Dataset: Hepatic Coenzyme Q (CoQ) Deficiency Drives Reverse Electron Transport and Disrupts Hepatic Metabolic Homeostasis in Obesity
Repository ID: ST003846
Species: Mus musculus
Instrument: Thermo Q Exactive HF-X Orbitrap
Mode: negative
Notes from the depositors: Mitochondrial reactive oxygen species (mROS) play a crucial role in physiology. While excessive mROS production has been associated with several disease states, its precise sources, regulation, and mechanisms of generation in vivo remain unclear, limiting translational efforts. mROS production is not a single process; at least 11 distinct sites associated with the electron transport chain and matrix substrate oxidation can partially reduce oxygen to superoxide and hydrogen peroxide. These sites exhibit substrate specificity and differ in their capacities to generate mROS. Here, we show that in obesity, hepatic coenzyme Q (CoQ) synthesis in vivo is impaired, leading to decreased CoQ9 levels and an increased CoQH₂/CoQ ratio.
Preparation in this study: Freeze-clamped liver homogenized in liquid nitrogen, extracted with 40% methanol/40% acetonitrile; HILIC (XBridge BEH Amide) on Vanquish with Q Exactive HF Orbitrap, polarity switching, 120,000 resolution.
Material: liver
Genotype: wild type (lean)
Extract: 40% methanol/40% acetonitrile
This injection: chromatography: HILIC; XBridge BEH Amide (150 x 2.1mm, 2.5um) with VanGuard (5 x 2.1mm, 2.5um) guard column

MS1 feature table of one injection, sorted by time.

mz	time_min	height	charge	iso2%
160.908	13.61	5.4e4	-	-
197.994	13.61	5.2e4	1	-
221.031	13.61	3.7e4	-	-
236.759	13.61	3.5e4	-	-
96.985	13.61	2.8e4	-	-
311.902	13.61	2.7e4	-	-
192.879	13.61	2.7e4	-	-
172.999	13.61	2.2e4	-	-
214.798	13.61	2.1e4	-	-
230.076	13.61	2.1e4	-	-
334.939	13.61	2.0e4	-	-
216.796	13.61	1.9e4	-	-
94.997	13.61	1.8e4	-	-
334.778	13.61	1.8e4	-	-
176.817	13.61	1.7e4	-	-
234.929	13.61	1.6e4	-	-
214.969	13.61	1.5e4	-	-
246.848	13.61	1.4e4	-	-
270.856	13.61	1.4e4	-	-
336.776	13.66	2.3e4	-	-
158.910	13.68	1.1e5	-	-
156.001	13.68	4.9e4	-	-
370.869	13.68	2.8e4	-	-
94.998	13.68	1.6e4	-	-
82.030	13.78	1.0e5	-	-
173.000	13.78	1.9e4	-	-
181.917	13.78	1.7e4	-	-
96.976	13.80	1.3e5	-	-
176.843	13.85	2.1e4	-	-
350.861	13.85	1.6e4	-	-
100.986	13.88	1.4e5	-	-
235.954	13.88	5.7e4	-	-
172.917	13.90	1.9e4	-	-
94.998	13.92	1.4e4	-	-
313.931	13.97	5.5e4	-	-
452.893	13.97	1.9e4	-	-
96.970	13.99	1.4e5	-	-
100.986	13.99	1.4e5	-	-
178.986	14.02	1.8e4	-	-
336.964	14.02	1.4e4	-	-
346.929	14.09	7.8e4	-	-
304.918	14.09	7.5e4	-	-
290.188	14.09	2.8e4	-	-
94.998	14.14	1.6e4	-	-
100.986	14.16	1.4e5	-	-
158.910	14.16	1.2e5	-	-
82.030	14.16	1.1e5	-	-
78.959	14.16	6.1e4	-	-
262.907	14.16	2.7e4	-	-
141.048	14.16	1.9e4	-	-
96.977	14.21	1.1e5	-	-
121.014	14.21	1.8e4	-	-
328.879	14.21	1.7e4	-	-
179.038	14.23	6.9e4	1	-
222.915	14.23	2.5e4	-	-
100.986	14.28	1.3e5	-	-
156.943	14.28	2.0e4	-	-
103.957	14.31	1.0e5	-	-
159.887	14.31	3.3e4	-	-
178.986	14.31	1.9e4	-	-
203.853	14.31	1.7e4	-	-
294.765	14.31	1.4e4	-	-
391.908	14.31	1.4e4	-	-
116.900	14.33	7.2e4	-	-
158.910	14.40	1.2e5	-	-
96.977	14.40	1.0e5	-	-
118.897	14.40	2.6e4	-	-
225.796	14.42	4.4e4	-	-
207.830	14.42	2.7e4	-	-
178.816	14.42	2.2e4	-	-
140.987	14.42	1.8e4	-	-
172.916	14.42	1.7e4	-	-
212.800	14.44	2.5e4	-	-
180.935	14.44	2.2e4	-	-
236.992	14.52	2.2e4	-	-
158.911	14.61	1.0e5	-	-
178.986	14.65	2.2e4	-	-
172.917	14.65	1.6e4	-	-
136.863	14.75	1.1e5	-	-
216.944	14.78	1.5e4	-	-
238.946	14.80	2.4e4	-	-
146.966	14.80	2.4e4	-	-
214.833	14.80	2.3e4	-	-
100.986	15.02	1.2e5	-	-
370.890	15.02	3.5e4	-	-
114.936	15.02	1.6e4	-	-
179.038	15.05	7.3e4	-	-
264.926	15.05	5.9e4	-	-
95.980	15.07	1.4e5	-	-
103.957	15.07	1.0e5	-	-
280.957	15.21	1.4e5	-	-
136.863	15.21	1.3e5	-	-
100.986	15.21	1.2e5	-	-
198.954	15.21	9.3e4	-	-
214.985	15.21	6.5e4	-	-
206.950	15.21	3.9e4	-	-
462.907	15.21	2.3e4	-	-
298.901	15.21	1.8e4	-	-
217.062	15.21	1.7e4	-	-
94.997	15.21	1.7e4	-	-
122.033	15.21	1.6e4	-	-
134.866	15.24	1.2e5	-	-
172.974	15.26	1.6e4	-	-
322.967	15.31	1.2e5	-	-
380.904	15.33	4.8e4	-	-
203.023	15.33	2.8e4	-	-
446.876	15.33	1.9e4	-	-
330.964	15.33	1.7e4	-	-
356.943	15.37	6.1e4	-	-
165.019	15.37	5.4e4	-	-
422.915	15.37	5.1e4	-	-
480.957	15.37	3.8e4	-	-
364.873	15.37	2.5e4	-	-
520.949	15.37	2.1e4	-	-
257.999	15.37	2.0e4	-	-
141.048	15.37	1.9e4	-	-
115.004	15.37	1.7e4	-	-
173.962	15.37	1.5e4	-	-
216.827	15.40	1.5e4	-	-
158.911	15.42	9.8e4	-	-
156.997	15.42	2.9e4	-	-
140.986	15.42	2.1e4	-	-
96.976	15.44	1.3e5	-	-
234.976	15.44	5.5e4	-	-
504.918	15.44	2.3e4	-	-
359.015	15.44	1.7e4	-	-
224.993	15.44	1.5e4	-	-
332.982	15.47	1.3e5	1	-
338.999	15.47	1.1e5	1	-
381.009	15.47	9.4e4	-	-
290.971	15.47	8.9e4	-	-
414.985	15.47	7.3e4	1	-
398.954	15.47	7.0e4	1	-
456.995	15.47	6.5e4	-	-
248.961	15.47	5.6e4	-	-
235.974	15.47	5.6e4	-	-
340.912	15.47	5.2e4	-	-
240.871	15.47	4.7e4	-	-
274.940	15.47	4.5e4	-	-
438.946	15.47	4.3e4	-	-
234.872	15.47	3.3e4	-	-
217.061	15.47	3.2e4	-	-
237.871	15.47	3.1e4	-	-
202.026	15.47	2.9e4	-	-
136.975	15.47	2.6e4	-	-
556.943	15.47	2.4e4	-	-
232.929	15.47	2.4e4	-	-
496.988	15.47	2.4e4	-	-
158.993	15.47	2.3e4	-	-
562.960	15.47	2.2e4	-	-
372.974	15.47	2.1e4	-	-
236.871	15.47	2.1e4	-	-
580.904	15.47	2.0e4	-	-
279.233	15.47	2.0e4	-	-
242.873	15.47	1.9e4	-	-
514.932	15.47	1.9e4	-	-
239.911	15.47	1.8e4	-	-
177.949	15.47	1.7e4	-	-
283.029	15.47	1.7e4	-	-
538.893	15.47	1.6e4	-	-
131.071	15.47	1.5e4	-	-
490.971	15.47	1.5e4	-	-
313.898	15.47	1.4e4	-	-
236.916	15.49	1.6e5	-	-
238.912	15.49	1.1e5	-	-
178.945	15.49	8.2e4	-	-
294.942	15.49	5.2e4	-	-
296.937	15.49	3.6e4	-	-
156.943	15.49	3.2e4	-	-
235.920	15.49	2.5e4	-	-
237.916	15.49	2.1e4	-	-
315.927	15.49	1.8e4	-	-
234.921	15.51	1.6e5	-	-
175.953	15.51	3.6e4	-	-
316.950	15.51	2.5e4	-	-
314.894	15.51	2.3e4	-	-
260.952	15.51	2.0e4	-	-
498.901	15.51	1.8e4	-	-
239.872	15.51	1.8e4	-	-
200.986	15.51	1.7e4	-	-
100.926	15.51	1.6e4	-	-
638.946	15.51	1.5e4	-	-
240.908	15.51	1.5e4	-	-
522.862	15.51	1.4e4	-	-
192.912	15.53	1.4e5	-	-
273.891	15.53	1.2e5	-	-
114.934	15.53	9.3e4	-	-
236.953	15.53	8.7e4	-	-
255.881	15.53	6.5e4	-	-
144.916	15.53	6.0e4	-	-
196.902	15.53	6.0e4	-	-
178.986	15.53	5.2e4	-	-
118.927	15.53	5.0e4	-	-
273.883	15.53	4.8e4	-	-
254.959	15.53	4.2e4	-	-
178.973	15.53	4.2e4	-	-
177.903	15.53	4.0e4	-	-
274.879	15.53	3.3e4	-	-
196.905	15.53	3.1e4	-	-
300.010	15.53	3.0e4	-	-
